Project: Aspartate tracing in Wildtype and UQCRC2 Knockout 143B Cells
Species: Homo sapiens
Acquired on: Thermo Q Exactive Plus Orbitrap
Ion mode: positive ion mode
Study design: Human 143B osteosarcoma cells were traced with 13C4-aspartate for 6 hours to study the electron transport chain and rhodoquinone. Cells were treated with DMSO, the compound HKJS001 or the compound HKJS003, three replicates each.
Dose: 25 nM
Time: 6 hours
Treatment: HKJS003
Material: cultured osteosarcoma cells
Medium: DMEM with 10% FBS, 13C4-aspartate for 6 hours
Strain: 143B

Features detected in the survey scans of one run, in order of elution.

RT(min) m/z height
7.34 248.124 8.7e4
7.34 144.927 6.2e4
7.34 249.108 4.1e4
7.34 405.199 3.8e4
7.34 212.164 3.2e4
7.34 164.930 2.2e4
7.37 188.035 1.8e5
7.37 244.129 1.7e5
7.37 149.026 1.4e5
7.37 128.953 1.3e5
7.37 157.988 1.1e5
7.37 116.962 6.5e4
7.37 236.150 6.4e4
7.37 229.170 6.3e4
7.37 393.297 4.5e4
7.37 280.096 4.0e4
7.37 98.060 3.8e4
7.37 230.113 3.7e4
7.37 235.092 3.4e4
7.37 123.117 3.3e4
7.37 217.107 3.2e4
7.37 135.117 2.9e4
7.39 247.128 1.0e5
7.39 171.156 5.9e4
7.39 304.190 4.0e4
7.39 274.216 3.7e4
7.39 224.112 3.5e4
7.39 185.082 3.1e4
7.39 206.190 2.8e4
7.41 246.181 4.3e4
7.41 151.086 3.4e4
7.41 192.175 3.3e4
7.41 74.024 2.4e4
7.44 115.964 2.3e5
7.44 203.052 1.2e5
7.44 544.456 3.7e4
7.44 181.059 3.7e4
7.44 83.015 3.4e4
7.44 185.117 3.2e4
7.44 155.019 2.8e4
